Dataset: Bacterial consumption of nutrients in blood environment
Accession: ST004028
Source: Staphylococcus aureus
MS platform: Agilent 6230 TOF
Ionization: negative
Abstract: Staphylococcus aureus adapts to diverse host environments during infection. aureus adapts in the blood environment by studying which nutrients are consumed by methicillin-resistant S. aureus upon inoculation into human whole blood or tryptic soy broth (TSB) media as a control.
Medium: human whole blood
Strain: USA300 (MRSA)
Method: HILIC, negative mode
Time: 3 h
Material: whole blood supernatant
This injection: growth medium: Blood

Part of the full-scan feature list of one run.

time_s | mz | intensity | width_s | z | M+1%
83 | 119.034 | 3.0e5 | 15 | 1 | 5
83 | 146.044 | 1.5e5 | 6 | - | -
83 | 155.010 | 1.3e5 | 18 | 1 | 7
83 | 176.838 | 1.3e5 | 4 | - | -
83 | 295.052 | 1.2e5 | 6 | - | -
83 | 362.146 | 1.1e5 | 5 | - | -
83 | 455.213 | 1.0e5 | 4 | - | -
83 | 182.022 | 8.4e4 | 8 | - | -
83 | 364.142 | 5.3e4 | 4 | - | -
83 | 183.039 | 3.9e4 | 14 | - | -
84 | 80.974 | 9.6e6 | 54 | 1 | 1
84 | 197.806 | 1.2e6 | 8 | - | -
84 | 195.809 | 9.0e5 | 8 | - | -
84 | 263.079 | 7.6e5 | 5 | 1 | 14
84 | 199.803 | 6.1e5 | 7 | - | -
84 | 200.096 | 2.4e5 | 7 | 1 | 11
84 | 153.867 | 1.5e5 | 12 | 1 | 13
84 | 201.800 | 1.4e5 | 8 | - | -
84 | 213.000 | 1.2e5 | 10 | - | -
84 | 92.927 | 7.9e4 | 20 | - | -
84 | 193.813 | 5.5e4 | 8 | - | -
84 | 94.924 | 5.1e4 | 20 | - | -
84 | 70.945 | 4.9e4 | 7 | - | -
85 | 955.972 | 1.3e6 | 56 | 1 | 21
85 | 348.131 | 1.4e5 | 5 | - | -
85 | 160.840 | 7.5e4 | 12 | - | -
85 | 162.837 | 6.9e4 | 12 | - | -
85 | 495.302 | 5.1e4 | 7 | 1 | 38
86 | 168.019 | 4.2e4 | 18 | - | -
88 | 170.831 | 2.9e6 | 4 | - | -
88 | 172.830 | 2.4e6 | 4 | - | -
88 | 168.834 | 1.8e6 | 4 | - | -
88 | 171.831 | 1.8e5 | 4 | - | -
90 | 179.054 | 4.4e5 | 6 | - | -
90 | 202.997 | 2.0e5 | 9 | 1 | 8
90 | 160.059 | 1.5e5 | 5 | - | -
90 | 347.083 | 1.3e5 | 5 | - | -
90 | 196.037 | 8.2e4 | 15 | - | -
90 | 358.045 | 6.2e4 | 6 | - | -
90 | 303.056 | 6.1e4 | 7 | - | -
90 | 357.032 | 5.1e4 | 4 | - | -
90 | 411.092 | 4.5e4 | 7 | - | -
90 | 311.077 | 3.8e4 | 5 | - | -
91 | 128.034 | 1.8e6 | 6 | 1 | 7
91 | 335.048 | 7.8e5 | 8 | 1 | 15
91 | 167.019 | 4.4e5 | 9 | - | -
91 | 277.093 | 2.8e5 | 3 | - | -
91 | 359.049 | 1.3e5 | 7 | 1 | 17
91 | 165.028 | 1.2e5 | 5 | - | -
91 | 296.062 | 1.2e5 | 6 | - | -
91 | 370.159 | 8.1e4 | 5 | 1 | 26
91 | 241.117 | 7.6e4 | 4 | - | -
91 | 377.058 | 7.3e4 | 7 | - | -
91 | 363.081 | 6.9e4 | 4 | - | -
91 | 376.161 | 6.1e4 | 3 | - | -
91 | 144.029 | 4.2e4 | 7 | - | -
91 | 377.153 | 3.9e4 | 6 | - | -
91 | 185.022 | 3.8e4 | 7 | - | -
92 | 191.019 | 2.3e6 | 9 | 1 | 7
92 | 257.076 | 6.3e5 | 5 | 1 | 14
92 | 132.867 | 6.1e5 | 11 | - | -
92 | 209.029 | 1.7e5 | 7 | - | -
92 | 146.044 | 1.3e5 | 7 | - | -
92 | 367.103 | 1.1e5 | 17 | - | -
92 | 173.007 | 9.3e4 | 10 | - | -
92 | 323.076 | 7.1e4 | 6 | - | -
92 | 356.143 | 6.0e4 | 5 | - | -
92 | 319.058 | 5.7e4 | 5 | - | -
92 | 567.307 | 5.2e4 | 6 | - | -
92 | 328.115 | 4.9e4 | 4 | - | -
93 | 226.011 | 8.6e5 | 5 | - | -
93 | 553.293 | 8.0e4 | 7 | 1 | 36
93 | 138.974 | 6.7e4 | 5 | - | -
93 | 199.069 | 6.5e4 | 9 | - | -
93 | 295.053 | 4.6e4 | 7 | - | -
94 | 168.980 | 2.2e5 | 29 | 1 | 6
94 | 263.077 | 2.0e5 | 8 | - | -
94 | 325.077 | 1.8e5 | 6 | 1 | 16
94 | 287.993 | 1.8e5 | 17 | - | -
94 | 297.049 | 1.4e5 | 5 | - | -
94 | 539.277 | 9.8e4 | 6 | 1 | 31
94 | 265.071 | 8.9e4 | 5 | - | -
94 | 307.012 | 7.1e4 | 9 | - | -
94 | 353.093 | 6.1e4 | 7 | - | -
94 | 289.001 | 5.7e4 | 8 | - | -
94 | 167.835 | 5.5e4 | 16 | - | -
95 | 210.963 | 1.3e5 | 10 | - | -
95 | 169.832 | 8.8e4 | 15 | - | -
96 | 132.947 | 8.5e5 | 15 | - | -
96 | 134.942 | 4.4e5 | 12 | - | -
96 | 135.969 | 1.6e5 | 150 | - | -
96 | 187.006 | 6.2e4 | 10 | - | -
96 | 412.880 | 5.0e4 | 6 | - | -
97 | 379.072 | 4.0e4 | 8 | - | -
99 | 124.992 | 2.8e5 | 10 | - | -
99 | 222.967 | 1.8e5 | 7 | - | -
99 | 305.051 | 1.6e5 | 5 | 1 | 11
99 | 355.056 | 1.3e5 | 10 | - | -
99 | 243.059 | 1.3e5 | 22 | - | -
99 | 580.909 | 8.9e4 | 17 | 1 | 9
99 | 1055.893 | 8.4e4 | 135 | - | -
99 | 225.005 | 5.8e4 | 11 | - | -
99 | 275.041 | 4.2e4 | 7 | - | -
100 | 341.041 | 1.2e5 | 10 | 1 | 14
100 | 569.257 | 7.0e4 | 9 | 1 | 36
100 | 555.255 | 6.6e4 | 7 | - | -
100 | 231.936 | 6.4e4 | 5 | - | -
100 | 583.268 | 4.7e4 | 10 | 1 | 36
100 | 192.956 | 4.7e4 | 7 | - | -
100 | 263.997 | 4.1e4 | 6 | - | -
100 | 94.980 | 3.9e4 | 11 | - | -
101 | 473.048 | 9.3e4 | 4 | - | -
101 | 402.996 | 7.8e4 | 6 | - | -
101 | 549.090 | 3.9e4 | 12 | - | -
102 | 144.922 | 5.6e5 | 6 | - | -
102 | 145.922 | 8.0e4 | 6 | - | -
102 | 621.226 | 7.8e4 | 8 | 1 | 32
102 | 1065.925 | 6.5e4 | 6 | 1 | 31
102 | 115.919 | 5.8e4 | 6 | - | -
103 | 335.048 | 8.1e5 | 9 | 1 | 16
103 | 433.025 | 3.4e5 | 8 | 1 | 16
103 | 601.052 | 4.7e4 | 7 | - | -
104 | 491.231 | 4.8e5 | 12 | 1 | 26
104 | 277.033 | 3.9e5 | 9 | - | -
104 | 505.246 | 3.7e5 | 13 | 1 | 29
104 | 477.216 | 2.0e5 | 13 | 1 | 26
104 | 383.095 | 1.3e5 | 10 | 1 | 20
104 | 519.259 | 1.3e5 | 12 | 1 | 33
104 | 263.016 | 7.6e4 | 17 | - | -
104 | 314.048 | 3.8e4 | 20 | - | -
105 | 264.997 | 3.4e5 | 13 | 1 | 8
105 | 511.247 | 2.8e5 | 7 | 1 | 31
105 | 297.048 | 2.8e5 | 7 | 1 | 12
105 | 525.261 | 2.3e5 | 7 | 1 | 32
105 | 527.243 | 1.7e5 | 13 | 1 | 31
105 | 497.231 | 1.1e5 | 8 | 1 | 30
105 | 539.276 | 8.1e4 | 7 | 1 | 36
105 | 513.235 | 8.0e4 | 10 | 1 | 36
105 | 165.037 | 6.1e4 | 13 | - | -
105 | 251.042 | 5.9e4 | 10 | - | -
105 | 333.059 | 3.8e4 | 15 | - | -
106 | 362.973 | 4.3e5 | 13 | 1 | 8
106 | 235.047 | 2.1e5 | 6 | - | -
106 | 479.197 | 1.7e5 | 14 | 1 | 27
106 | 262.066 | 1.7e5 | 5 | - | -
106 | 395.027 | 1.1e5 | 6 | - | -
106 | 237.046 | 8.7e4 | 7 | - | -
106 | 133.007 | 7.4e4 | 6 | - | -
106 | 465.182 | 7.3e4 | 14 | - | -
106 | 654.339 | 7.1e4 | 11 | - | -
106 | 363.073 | 6.9e4 | 8 | - | -
106 | 397.117 | 5.3e4 | 8 | - | -
106 | 242.996 | 4.9e4 | 7 | - | -
106 | 230.014 | 4.4e4 | 6 | - | -
106 | 311.062 | 3.9e4 | 6 | - | -
107 | 199.038 | 1.2e6 | 6 | 1 | 7
107 | 325.183 | 7.0e5 | 10 | 1 | 22
107 | 364.057 | 3.5e5 | 7 | 1 | 18
107 | 226.055 | 3.5e5 | 6 | - | -
107 | 297.151 | 3.5e5 | 10 | 1 | 19
107 | 293.025 | 2.8e5 | 7 | - | -
107 | 339.198 | 2.4e5 | 10 | 1 | 22
107 | 195.048 | 2.2e5 | 8 | - | -
107 | 493.216 | 1.9e5 | 13 | 1 | 31
107 | 507.229 | 1.6e5 | 12 | 1 | 31
107 | 460.951 | 1.3e5 | 14 | 1 | 8
107 | 521.236 | 1.1e5 | 9 | 1 | 33
107 | 640.325 | 8.5e4 | 10 | 1 | 40
107 | 207.012 | 8.1e4 | 24 | 1 | 12
107 | 475.232 | 8.0e4 | 7 | 1 | 28
107 | 535.238 | 5.7e4 | 8 | 1 | 38
107 | 412.108 | 5.1e4 | 6 | - | -
107 | 461.214 | 4.6e4 | 7 | - | -
107 | 110.980 | 4.5e4 | 22 | - | -
107 | 872.307 | 4.2e4 | 10 | 1 | 42
108 | 311.167 | 8.4e5 | 10 | 1 | 20
108 | 242.050 | 1.3e5 | 7 | - | -
108 | 426.125 | 1.1e5 | 9 | 1 | 22
108 | 217.028 | 9.4e4 | 9 | - | -
108 | 208.960 | 8.1e4 | 22 | - | -
108 | 133.990 | 6.3e4 | 47 | - | -
108 | 157.023 | 5.8e4 | 5 | - | -
108 | 152.993 | 5.2e4 | 10 | - | -
108 | 501.146 | 5.2e4 | 12 | - | -
108 | 626.309 | 4.8e4 | 10 | 1 | 38
109 | 196.027 | 4.2e5 | 9 | 1 | 9
109 | 327.058 | 2.0e5 | 9 | 1 | 13
109 | 541.257 | 1.8e5 | 14 | 1 | 31
109 | 555.270 | 1.1e5 | 10 | 1 | 37
109 | 229.081 | 8.0e4 | 8 | - | -
109 | 250.971 | 7.9e4 | 21 | - | -
109 | 453.193 | 7.3e4 | 18 | 1 | 28
109 | 231.933 | 6.7e4 | 8 | - | -
109 | 487.129 | 6.5e4 | 11 | 1 | 33
109 | 182.038 | 4.2e4 | 8 | - | -
109 | 569.281 | 3.9e4 | 6 | 1 | 39
110 | 425.036 | 1.3e5 | 8 | - | -
110 | 307.005 | 1.1e5 | 23 | - | -
110 | 452.108 | 6.5e4 | 10 | - | -
110 | 650.231 | 5.5e4 | 13 | 1 | 34
110 | 295.006 | 4.6e4 | 8 | - | -
111 | 753.233 | 6.4e4 | 26 | 1 | 37
114 | 144.922 | 5.2e5 | 8 | 1 | 13
114 | 551.174 | 4.1e5 | 16 | 1 | 26
114 | 1065.924 | 6.0e4 | 6 | 1 | 33
114 | 769.109 | 5.1e4 | 11 | - | -
114 | 115.919 | 5.1e4 | 8 | - | -
114 | 735.336 | 5.0e4 | 11 | 1 | 41
114 | 721.321 | 3.9e4 | 10 | 1 | 47
115 | 649.152 | 7.9e4 | 13 | - | -
116 | 304.990 | 5.4e4 | 23 | - | -
117 | 411.020 | 3.3e5 | 10 | 1 | 12
117 | 313.042 | 3.0e5 | 13 | - | -
117 | 512.822 | 2.4e5 | 9 | 1 | 7
117 | 610.798 | 1.6e5 | 9 | 1 | 7
118 | 292.922 | 4.7e6 | 11 | 1 | 1
118 | 194.945 | 2.6e6 | 11 | 1 | 0
118 | 409.145 | 1.8e6 | 16 | 1 | 20
118 | 423.160 | 1.5e6 | 17 | 1 | 22
118 | 96.969 | 7.6e5 | 48 | - | -
118 | 395.129 | 6.7e5 | 17 | 1 | 21
118 | 437.175 | 5.3e5 | 18 | 1 | 23
118 | 390.898 | 3.6e5 | 11 | - | -
118 | 78.958 | 1.4e5 | 27 | - | -
118 | 334.881 | 1.1e5 | 7 | - | -
118 | 306.937 | 1.1e5 | 17 | - | -
118 | 352.890 | 1.1e5 | 7 | 1 | 7
118 | 215.056 | 8.8e4 | 5 | - | -
118 | 176.936 | 8.3e4 | 17 | - | -
118 | 318.884 | 5.9e4 | 8 | - | -
118 | 432.855 | 5.3e4 | 8 | - | -
118 | 336.885 | 4.8e4 | 7 | - | -
119 | 254.912 | 1.2e5 | 8 | - | -
119 | 510.857 | 9.9e4 | 23 | - | -
119 | 592.236 | 6.9e4 | 8 | 1 | 33
119 | 272.923 | 6.1e4 | 8 | - | -
119 | 145.012 | 5.4e4 | 9 | - | -
120 | 199.036 | 4.9e5 | 7 | 1 | 8
120 | 159.967 | 2.6e5 | 33 | - | -
120 | 226.055 | 2.3e5 | 6 | - | -
120 | 196.894 | 2.1e5 | 18 | - | -
120 | 124.986 | 1.2e5 | 9 | - | -
120 | 438.031 | 5.6e4 | 9 | - | -
120 | 261.036 | 5.2e4 | 7 | - | -
120 | 591.147 | 5.2e4 | 8 | - | -
120 | 256.911 | 5.1e4 | 8 | - | -
120 | 133.007 | 5.0e4 | 6 | - | -
121 | 412.881 | 1.5e5 | 26 | - | -
121 | 493.174 | 1.1e5 | 6 | 1 | 25
121 | 475.233 | 5.7e4 | 8 | 1 | 28
121 | 340.054 | 4.5e4 | 9 | - | -
121 | 242.994 | 4.5e4 | 7 | - | -
121 | 112.936 | 4.4e4 | 44 | - | -
121 | 489.246 | 4.1e4 | 7 | 1 | 31
123 | 296.005 | 4.1e4 | 21 | - | -
124 | 294.004 | 6.4e5 | 26 | - | -
124 | 231.936 | 7.2e4 | 9 | - | -
124 | 489.958 | 4.0e4 | 25 | - | -
127 | 354.070 | 9.7e4 | 10 | 1 | 17
128 | 511.940 | 4.8e4 | 26 | - | -
129 | 452.047 | 9.5e4 | 10 | - | -
130 | 145.922 | 8.4e4 | 102 | - | -
131 | 144.922 | 6.5e5 | 100 | - | -
131 | 115.919 | 6.2e4 | 88 | - | -
131 | 630.816 | 3.9e4 | 24 | - | -
132 | 1065.924 | 9.6e4 | 122 | 1 | 35
134 | 537.895 | 4.3e4 | 5 | - | -
135 | 417.937 | 1.5e5 | 8 | 1 | 6
136 | 319.960 | 4.5e4 | 16 | - | -
136 | 662.910 | 3.9e4 | 7 | - | -
138 | 444.974 | 1.6e5 | 12 | 1 | 9
138 | 667.966 | 5.1e4 | 11 | 1 | 16
139 | 221.983 | 4.1e5 | 13 | 1 | 6
139 | 569.989 | 4.0e4 | 9 | 1 | 13
140 | 249.019 | 3.3e5 | 7 | 1 | 9
140 | 472.012 | 1.7e5 | 9 | 1 | 12
140 | 346.997 | 9.4e4 | 10 | 1 | 9
140 | 597.027 | 5.7e4 | 7 | 1 | 14
141 | 124.006 | 6.4e5 | 11 | - | -
141 | 695.003 | 4.6e4 | 9 | 1 | 21
144 | 568.268 | 5.8e4 | 13 | - | -
144 | 381.107 | 5.1e4 | 9 | 1 | 22
145 | 354.069 | 8.4e4 | 11 | - | -
145 | 582.284 | 4.8e4 | 11 | 1 | 39
146 | 452.047 | 5.8e4 | 10 | - | -
147 | 493.242 | 3.8e4 | 10 | 1 | 33
148 | 231.931 | 6.6e4 | 88 | 1 | 21
148 | 537.895 | 3.8e4 | 11 | - | -
150 | 412.880 | 6.1e4 | 7 | - | -
151 | 124.985 | 1.3e5 | 11 | - | -
151 | 487.128 | 4.2e4 | 13 | - | -
155 | 444.975 | 1.1e5 | 13 | - | -
158 | 221.983 | 3.6e5 | 14 | 1 | 6
158 | 346.998 | 7.1e4 | 12 | - | -
158 | 126.003 | 4.5e4 | 12 | - | -
158 | 436.182 | 4.3e4 | 13 | - | -
159 | 124.006 | 8.0e5 | 12 | - | -
159 | 249.019 | 4.6e5 | 10 | - | -
159 | 472.012 | 1.7e5 | 10 | 1 | 12
159 | 597.027 | 6.9e4 | 8 | 1 | 16
159 | 499.051 | 6.4e4 | 7 | 1 | 16
159 | 450.197 | 3.8e4 | 13 | 1 | 34
160 | 251.019 | 4.8e4 | 10 | - | -
161 | 271.003 | 4.4e4 | 13 | - | -
162 | 466.123 | 7.1e4 | 12 | - | -
165 | 132.867 | 1.0e5 | 96 | - | -
168 | 292.922 | 1.1e5 | 16 | - | -
169 | 124.984 | 1.1e5 | 49 | - | -
171 | 159.970 | 2.6e5 | 70 | 1 | 6
174 | 523.253 | 5.5e4 | 13 | - | -
178 | 391.100 | 9.2e4 | 12 | 1 | 18
178 | 667.302 | 4.1e4 | 22 | 1 | 40
178 | 453.102 | 3.9e4 | 13 | 1 | 20
181 | 175.980 | 1.1e5 | 75 | - | -
181 | 983.992 | 6.1e4 | 117 | 1 | 21
181 | 478.290 | 4.2e4 | 10 | 1 | 26
183 | 225.059 | 4.1e4 | 12 | - | -
184 | 215.031 | 3.0e5 | 13 | 1 | 8
185 | 242.050 | 7.9e4 | 15 | - | -
185 | 476.276 | 5.3e4 | 11 | - | -
187 | 982.989 | 2.7e5 | 119 | - | -
189 | 197.806 | 1.1e5 | 52 | - | -
189 | 195.809 | 9.1e4 | 51 | - | -
192 | 61.988 | 4.6e6 | 97 | - | -
192 | 199.803 | 5.4e4 | 51 | - | -
194 | 153.867 | 1.5e5 | 78 | 1 | 12
194 | 234.988 | 4.6e4 | 179 | - | -
196 | 523.251 | 5.9e4 | 15 | 1 | 30
197 | 523.322 | 3.8e4 | 75 | 1 | 30
202 | 377.085 | 4.8e4 | 51 | - | -
205 | 391.101 | 1.1e5 | 15 | 1 | 17
205 | 418.119 | 4.6e4 | 15 | 1 | 22
209 | 136.890 | 2.6e5 | 81 | - | -
209 | 495.302 | 1.7e5 | 82 | 1 | 39
209 | 522.321 | 9.6e4 | 74 | - | -
209 | 136.942 | 8.0e4 | 86 | - | -
211 | 182.030 | 6.8e4 | 92 | - | -
212 | 735.453 | 5.0e4 | 55 | - | -
213 | 135.893 | 8.6e4 | 79 | - | -
216 | 134.893 | 7.2e5 | 83 | - | -
219 | 539.138 | 7.2e4 | 15 | 1 | 23
229 | 161.967 | 9.0e4 | 102 | - | -
229 | 208.937 | 4.2e4 | 73 | - | -
229 | 192.939 | 4.1e4 | 96 | - | -
230 | 237.952 | 7.6e4 | 72 | - | -
236 | 196.930 | 5.0e4 | 75 | - | -
238 | 211.965 | 4.0e4 | 21 | - | -
239 | 214.926 | 8.7e4 | 22 | - | -
239 | 290.919 | 7.6e4 | 14 | - | -
239 | 319.917 | 5.4e4 | 41 | - | -
239 | 317.921 | 4.0e4 | 37 | - | -
240 | 214.921 | 7.8e4 | 46 | - | -
242 | 239.944 | 6.7e4 | 53 | - | -
246 | 221.952 | 4.4e4 | 79 | - | -
247 | 292.913 | 1.2e5 | 32 | - | -
247 | 816.529 | 4.1e4 | 32 | 1 | 54
249 | 487.304 | 8.6e4 | 10 | 1 | 25
249 | 294.898 | 6.7e4 | 45 | - | -
249 | 539.137 | 4.3e4 | 15 | 1 | 20
249 | 276.910 | 4.2e4 | 38 | - | -
256 | 214.954 | 5.3e4 | 54 | - | -
259 | 194.968 | 5.2e4 | 43 | - | -
263 | 826.558 | 7.8e4 | 33 | 1 | 51
266 | 292.929 | 1.1e5 | 4 | - | -
268 | 487.304 | 7.5e4 | 10 | 1 | 31
268 | 228.983 | 6.3e4 | 637 | - | -
268 | 213.964 | 6.0e4 | 73 | - | -
269 | 828.571 | 4.2e4 | 37 | - | -
270 | 98.971 | 1.5e5 | 68 | - | -
270 | 89.024 | 4.1e4 | 83 | - | -
270 | 145.975 | 4.0e4 | 68 | - | -
272 | 212.963 | 7.4e5 | 73 | - | -
273 | 144.976 | 5.6e5 | 69 | - | -
273 | 126.986 | 6.5e4 | 67 | - | -
275 | 100.967 | 9.9e4 | 67 | - | -
276 | 142.978 | 4.3e5 | 137 | - | -
276 | 92.007 | 2.3e5 | 89 | - | -
276 | 802.558 | 1.2e5 | 36 | 1 | 48
277 | 274.944 | 1.3e5 | 65 | 1 | 14
277 | 114.991 | 6.1e4 | 141 | - | -
278 | 354.917 | 5.5e4 | 66 | - | -
279 | 210.968 | 1.1e6 | 67 | - | -
279 | 140.986 | 4.3e4 | 114 | - | -
281 | 93.007 | 8.2e4 | 86 | - | -
281 | 234.031 | 4.1e4 | 107 | - | -
282 | 211.969 | 9.3e4 | 65 | - | -
283 | 272.950 | 2.2e5 | 36 | - | -
286 | 180.970 | 5.1e4 | 48 | - | -
288 | 573.318 | 1.5e5 | 37 | 1 | 36
288 | 119.035 | 9.5e4 | 98 | 1 | 11
289 | 197.962 | 1.7e5 | 23 | - | -
289 | 208.952 | 4.5e4 | 18 | - | -
290 | 146.968 | 3.2e5 | 73 | - | -
290 | 286.951 | 5.3e4 | 25 | 1 | 16
290 | 119.946 | 4.4e4 | 75 | - | -
292 | 270.954 | 6.0e4 | 27 | 1 | 17
293 | 352.922 | 6.9e4 | 39 | 1 | 21
295 | 290.940 | 2.7e5 | 43 | 1 | 14
295 | 288.945 | 1.2e5 | 34 | - | -
295 | 370.914 | 7.6e4 | 16 | - | -
